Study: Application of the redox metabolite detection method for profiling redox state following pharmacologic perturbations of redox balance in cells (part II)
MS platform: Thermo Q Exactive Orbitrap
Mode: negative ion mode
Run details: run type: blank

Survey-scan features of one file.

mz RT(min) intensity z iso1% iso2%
304.901 14.24 1.9e4 - - -
88.040 14.24 1.8e4 - - -
127.004 14.24 1.7e4 - - -
312.914 14.24 1.7e4 - - -
100.973 14.24 1.7e4 - - -
131.071 14.24 1.7e4 - - -
227.129 14.24 1.6e4 - - -
221.182 14.24 1.4e4 - - -
207.103 14.27 2.5e4 - - -
126.031 14.27 2.2e4 - - -
316.882 14.27 2.2e4 - - -
371.967 14.27 1.6e4 - - -
322.919 14.27 1.6e4 - - -
187.061 14.31 2.2e4 - - -
174.975 14.31 2.0e4 - - -
142.051 14.31 1.9e4 - - -
213.143 14.31 1.8e4 - - -
150.960 14.31 1.8e4 - - -
93.018 14.31 1.7e4 - - -
259.919 14.31 1.6e4 - - -
306.885 14.31 1.4e4 - - -
236.174 14.31 1.3e4 - - -
330.881 14.31 1.3e4 - - -
313.903 14.31 1.3e4 - - -
140.035 14.34 1.6e4 - - -
327.181 14.34 1.5e4 - - -
464.992 14.36 1.3e4 - - -
268.925 14.38 1.8e4 - - -
105.056 14.38 1.7e4 - - -
93.001 14.38 1.6e4 - - -
298.157 14.38 1.5e4 - - -
119.035 14.38 1.5e4 - - -
330.870 14.38 1.3e4 - - -
297.886 14.42 2.5e4 - - -
164.940 14.42 2.1e4 - - -
348.876 14.42 2.0e4 - - -
316.883 14.42 1.9e4 - - -
386.838 14.42 1.7e4 - - -
210.918 14.42 1.6e4 - - -
194.940 14.42 1.5e4 - - -
298.872 14.42 1.5e4 - - -
232.937 14.42 1.4e4 - - -
181.014 14.42 1.4e4 - - -
410.886 14.42 1.4e4 - - -
211.134 14.45 2.3e4 - - -
255.901 14.45 1.8e4 - - -
368.870 14.45 1.8e4 - - -
192.976 14.45 1.8e4 - - -
312.915 14.45 1.8e4 - - -
121.041 14.45 1.7e4 - - -
251.166 14.45 1.4e4 - - -
112.040 14.49 2.0e4 - - -
83.014 14.49 1.6e4 - - -
252.944 14.49 1.5e4 - - -
289.897 14.53 2.2e4 - - -
135.945 14.53 1.9e4 - - -
198.955 14.53 1.6e4 - - -
149.061 14.53 1.4e4 - - -
196.936 14.53 1.4e4 - - -
136.962 14.56 2.4e4 - - -
93.019 14.56 1.8e4 - - -
258.948 14.56 1.6e4 - - -
278.890 14.56 1.5e4 - - -
149.963 14.56 1.3e4 - - -
80.012 14.56 1.3e4 - - -
123.056 14.56 1.3e4 - - -
372.877 14.56 1.3e4 - - -
370.861 14.58 2.0e4 - - -
227.916 14.60 2.5e4 - - -
125.061 14.60 2.1e4 - - -
232.925 14.60 1.8e4 - - -
121.066 14.60 1.7e4 - - -
150.938 14.60 1.6e4 - - -
74.033 14.60 1.5e4 - - -
227.129 14.60 1.4e4 - - -
269.212 14.60 1.4e4 - - -
434.843 14.64 2.4e4 - - -
117.929 14.64 2.1e4 - - -
142.051 14.64 2.1e4 - - -
347.879 14.66 1.3e4 - - -
272.883 14.67 2.1e4 - - -
284.268 14.67 1.6e4 - - -
107.934 14.67 1.5e4 - - -
452.809 14.67 1.5e4 - - -
258.921 14.67 1.4e4 - - -
201.113 14.67 1.3e4 - - -
329.925 14.67 1.3e4 - - -
300.905 14.67 1.3e4 - - -
313.903 14.69 1.5e4 - - -
216.935 14.71 2.4e4 - - -
125.024 14.71 2.2e4 - - -
116.072 14.71 2.1e4 - - -
105.046 14.71 1.9e4 - - -
170.102 14.71 1.8e4 - - -
280.898 14.71 1.8e4 - - -
251.947 14.71 1.7e4 - - -
236.174 14.71 1.5e4 - - -
173.046 14.71 1.5e4 - - -
256.911 14.75 2.5e4 - - -
112.986 14.75 1.8e4 - - -
